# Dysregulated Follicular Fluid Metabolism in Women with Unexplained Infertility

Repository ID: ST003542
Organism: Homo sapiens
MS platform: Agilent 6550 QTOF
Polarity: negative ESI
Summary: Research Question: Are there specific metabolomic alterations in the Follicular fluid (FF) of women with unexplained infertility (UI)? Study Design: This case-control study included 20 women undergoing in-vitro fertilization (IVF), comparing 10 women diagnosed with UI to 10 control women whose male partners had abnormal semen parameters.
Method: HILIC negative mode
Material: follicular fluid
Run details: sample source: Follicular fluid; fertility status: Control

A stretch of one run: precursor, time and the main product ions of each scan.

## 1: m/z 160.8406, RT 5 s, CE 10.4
160.842 999
145.856 153
107.022 141
101.011 98

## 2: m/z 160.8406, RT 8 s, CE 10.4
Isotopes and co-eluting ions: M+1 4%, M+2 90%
160.840 999
143.865 180
118.020 178
119.012 111

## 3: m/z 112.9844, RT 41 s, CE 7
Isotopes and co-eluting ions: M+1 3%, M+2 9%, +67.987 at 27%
112.989 999

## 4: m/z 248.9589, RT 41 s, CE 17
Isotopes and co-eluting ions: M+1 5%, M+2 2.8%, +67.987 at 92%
112.984 999
112.964 165
136.912 34

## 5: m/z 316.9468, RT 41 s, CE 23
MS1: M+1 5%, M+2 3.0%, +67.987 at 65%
112.985 999

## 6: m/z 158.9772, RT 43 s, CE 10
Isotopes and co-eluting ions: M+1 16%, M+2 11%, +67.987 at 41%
114.989 999
114.972 918
118.041 344
116.984 312
118.028 242

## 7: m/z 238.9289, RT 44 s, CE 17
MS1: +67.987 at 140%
102.952 999
104.952 649
131.071 257
156.072 252
115.064 204
130.943 203
163.047 191
173.103 182
131.052 148
131.084 126

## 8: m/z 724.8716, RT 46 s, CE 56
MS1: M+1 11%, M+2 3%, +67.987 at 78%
112.985 999
180.969 85

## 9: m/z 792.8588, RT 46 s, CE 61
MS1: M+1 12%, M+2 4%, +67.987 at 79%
112.985 999
180.971 96
248.960 58
113.983 36

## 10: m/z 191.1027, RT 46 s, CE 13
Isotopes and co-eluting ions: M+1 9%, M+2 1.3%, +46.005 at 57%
120.064 999
191.099 546
122.068 364
102.056 288
129.049 233
132.066 212

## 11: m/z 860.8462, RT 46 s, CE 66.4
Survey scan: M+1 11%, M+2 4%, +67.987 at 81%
112.985 999
180.971 87
248.959 74

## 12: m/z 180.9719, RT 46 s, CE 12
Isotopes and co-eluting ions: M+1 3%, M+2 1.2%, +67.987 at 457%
112.967 999
115.031 751
131.194 455

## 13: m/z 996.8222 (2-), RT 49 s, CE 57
112.984 999
248.959 530
316.948 339
180.972 200
384.934 81
316.903 78
452.924 75
520.912 65
452.873 45
384.876 39

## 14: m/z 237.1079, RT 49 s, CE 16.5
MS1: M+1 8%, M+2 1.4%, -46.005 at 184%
120.064 999
104.955 840
191.105 732
132.064 689
141.065 673
192.105 517
134.995 341
191.080 219
102.954 214
103.026 146

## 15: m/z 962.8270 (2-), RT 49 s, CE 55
112.984 999
248.959 573
316.946 375
384.933 167
180.971 161
316.898 89
452.924 89
520.913 56
249.964 32

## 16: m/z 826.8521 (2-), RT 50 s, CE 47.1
112.984 999
248.959 423
180.970 200
316.943 187
384.935 70

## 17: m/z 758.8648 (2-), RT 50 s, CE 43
112.985 999
248.958 307
180.972 235
316.947 163
384.938 46

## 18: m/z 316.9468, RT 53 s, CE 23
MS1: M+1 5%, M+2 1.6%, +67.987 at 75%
112.985 999
113.969 39

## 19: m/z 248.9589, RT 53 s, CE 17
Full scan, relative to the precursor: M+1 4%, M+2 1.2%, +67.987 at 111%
112.984 999

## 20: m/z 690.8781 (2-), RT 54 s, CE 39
112.985 999
248.959 276
180.971 190
316.946 104

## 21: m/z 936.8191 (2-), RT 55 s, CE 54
112.985 999
248.960 469
316.944 377
180.973 308
384.932 128
316.888 65
452.920 61
113.988 49

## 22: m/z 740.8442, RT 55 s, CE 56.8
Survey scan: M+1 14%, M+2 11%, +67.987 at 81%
112.985 999
180.971 74

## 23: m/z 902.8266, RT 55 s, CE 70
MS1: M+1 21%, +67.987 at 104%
112.985 999
180.971 210
248.956 153
316.946 40
113.988 35

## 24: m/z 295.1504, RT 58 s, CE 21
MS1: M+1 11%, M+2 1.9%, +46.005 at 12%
144.063 999
120.062 882
114.054 736
174.077 606
176.082 475
126.057 467
175.077 413
162.074 310
102.046 248
156.068 233

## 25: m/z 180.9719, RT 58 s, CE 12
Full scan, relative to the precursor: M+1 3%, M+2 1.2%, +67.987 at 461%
114.974 999
112.981 384
116.049 329

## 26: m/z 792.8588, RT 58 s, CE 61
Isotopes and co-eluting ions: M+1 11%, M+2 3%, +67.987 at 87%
112.985 999
180.972 80
248.958 56

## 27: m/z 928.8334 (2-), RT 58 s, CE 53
112.985 999
248.958 521
180.973 284
316.948 254
384.935 95
452.927 55
113.990 38
250.962 36
520.907 32

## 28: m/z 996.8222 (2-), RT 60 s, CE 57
112.985 999
248.959 441
180.973 309
316.946 251
384.934 114
452.918 54
305.080 34
452.868 32
114.987 30

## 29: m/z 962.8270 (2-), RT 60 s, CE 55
112.984 999
248.961 588
316.946 240
180.972 223
316.913 113
452.924 109
384.931 100
248.915 60
249.962 50
131.082 35

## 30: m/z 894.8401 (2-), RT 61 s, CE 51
112.985 999
248.959 489
180.970 335
316.950 299
237.089 97
316.913 80
384.935 75
180.947 75
248.915 67
113.986 54

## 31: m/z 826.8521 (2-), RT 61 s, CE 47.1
112.984 999
248.959 449
180.971 196
316.946 183
305.078 73
384.930 56
145.057 45
134.232 40
134.730 32
113.991 30

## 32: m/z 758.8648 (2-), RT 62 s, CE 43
112.983 999
248.958 366
316.947 243
180.970 186
213.042 76
237.093 73
216.032 71
113.986 65
184.059 60
186.036 56

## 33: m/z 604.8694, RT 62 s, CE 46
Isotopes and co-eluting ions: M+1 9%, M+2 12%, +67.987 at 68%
112.985 999
198.074 133
130.086 117
180.972 55
198.056 52
131.045 50
237.085 40
235.032 32

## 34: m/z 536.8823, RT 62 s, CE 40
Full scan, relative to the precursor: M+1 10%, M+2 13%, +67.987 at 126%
112.984 999
130.086 238
198.071 125
237.084 74
131.047 70
198.042 70
221.014 60
130.065 51
131.019 50
113.038 42

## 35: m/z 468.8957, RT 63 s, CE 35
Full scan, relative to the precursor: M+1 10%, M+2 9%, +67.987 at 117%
112.985 999
130.084 284
198.072 112
131.042 106
237.086 53
114.051 48
145.063 47
131.090 47
159.188 42
116.053 41

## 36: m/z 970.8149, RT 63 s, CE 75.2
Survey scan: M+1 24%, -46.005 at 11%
112.985 999
237.088 224
102.954 161
237.069 145
156.026 122
145.058 115
235.031 112
180.975 100
292.992 79
182.044 61

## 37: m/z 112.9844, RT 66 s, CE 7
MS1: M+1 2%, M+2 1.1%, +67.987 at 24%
112.967 999
113.008 443

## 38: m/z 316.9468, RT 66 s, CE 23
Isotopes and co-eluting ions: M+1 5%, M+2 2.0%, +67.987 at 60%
112.985 999
114.056 129
130.048 103
262.002 60
163.039 55
116.053 49
203.051 37
115.042 33

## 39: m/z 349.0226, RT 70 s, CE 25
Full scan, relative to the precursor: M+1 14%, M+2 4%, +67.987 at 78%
145.061 999
127.050 196
146.062 128
109.032 114
231.057 76
112.986 73
213.047 70
167.015 70
128.024 68
130.084 57

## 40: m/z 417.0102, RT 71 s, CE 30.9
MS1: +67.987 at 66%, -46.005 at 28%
145.060 999
237.091 626
112.986 303
127.047 177
213.050 162
167.042 151
237.054 122
116.034 96
146.067 79
235.037 78

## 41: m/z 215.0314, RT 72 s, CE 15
114.054 999
148.031 997
128.047 951
145.059 902
116.064 768
102.011 604
127.846 437
147.068 410
112.026 339
154.865 293

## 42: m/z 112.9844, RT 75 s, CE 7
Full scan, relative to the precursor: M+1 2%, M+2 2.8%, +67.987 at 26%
112.982 999

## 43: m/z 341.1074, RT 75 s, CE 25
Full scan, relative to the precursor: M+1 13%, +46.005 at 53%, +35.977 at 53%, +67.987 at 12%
101.011 999
119.032 710
145.062 418
236.861 361
187.065 358
113.023 357
231.992 349
127.052 329
221.026 320
138.009 312

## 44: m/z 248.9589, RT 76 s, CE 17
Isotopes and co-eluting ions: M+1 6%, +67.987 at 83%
112.984 999
133.016 663
180.921 619
130.048 388
186.012 376
151.014 375
163.942 274
174.063 254
230.955 231
108.991 219

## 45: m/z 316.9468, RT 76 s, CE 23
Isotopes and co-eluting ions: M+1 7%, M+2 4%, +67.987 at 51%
112.984 999
249.033 98
115.042 90
260.971 86
170.966 79
160.065 72
260.998 70
150.041 68
139.981 65
140.979 65

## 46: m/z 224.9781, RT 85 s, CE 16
167.019 999
124.014 331
168.025 170

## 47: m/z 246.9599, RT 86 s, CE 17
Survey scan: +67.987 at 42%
189.002 999
166.013 370
161.002 218
165.997 148
190.004 83
170.990 75
162.002 58
124.011 53
117.993 47
112.978 43

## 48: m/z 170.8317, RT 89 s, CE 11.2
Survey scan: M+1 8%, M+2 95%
131.071 999
138.857 949
144.041 900
154.917 722
170.831 649
115.041 579
154.947 554
134.865 498
114.047 377
137.923 202

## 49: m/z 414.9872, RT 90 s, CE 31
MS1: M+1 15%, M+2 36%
167.020 999
124.013 109
168.022 68
123.990 33

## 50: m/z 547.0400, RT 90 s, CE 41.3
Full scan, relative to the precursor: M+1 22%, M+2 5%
167.020 999
124.015 97
168.020 73

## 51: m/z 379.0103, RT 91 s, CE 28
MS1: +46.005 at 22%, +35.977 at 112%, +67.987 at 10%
167.019 999
124.014 184
189.005 116
250.974 69
168.024 59
166.012 44
125.016 40
169.028 38
158.991 38
122.000 33

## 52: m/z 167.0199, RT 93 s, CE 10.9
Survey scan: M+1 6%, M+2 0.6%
124.014 999
167.022 869
125.009 158
123.993 105
127.024 57

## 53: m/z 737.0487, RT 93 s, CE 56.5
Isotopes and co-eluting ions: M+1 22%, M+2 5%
167.020 999
253.986 202
400.993 164
124.014 90
168.022 67

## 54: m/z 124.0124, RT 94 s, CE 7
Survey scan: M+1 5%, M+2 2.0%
124.017 999

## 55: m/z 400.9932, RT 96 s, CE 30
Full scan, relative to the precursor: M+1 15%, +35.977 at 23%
253.990 999
167.019 814
189.002 786
124.013 276
253.008 210
166.010 196
161.005 186
237.996 182
167.994 119
106.985 107

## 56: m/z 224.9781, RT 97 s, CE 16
167.021 999
124.013 313
168.017 52

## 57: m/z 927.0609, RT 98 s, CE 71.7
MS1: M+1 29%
167.017 999
400.994 919
253.991 578
401.995 272
189.003 229
357.989 142
253.952 127
400.911 114
402.998 109
237.992 84

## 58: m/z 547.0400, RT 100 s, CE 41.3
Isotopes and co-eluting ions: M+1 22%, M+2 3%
167.018 999
124.014 166
168.027 83
168.007 63
366.985 50
164.974 41
240.949 32

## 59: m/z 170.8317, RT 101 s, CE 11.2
170.828 999
136.862 624
134.864 444
131.084 375
136.846 240
116.898 218
134.831 133
136.943 115
137.916 67

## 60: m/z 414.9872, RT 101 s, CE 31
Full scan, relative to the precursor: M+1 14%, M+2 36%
167.020 999
168.019 129
124.016 56
124.002 35
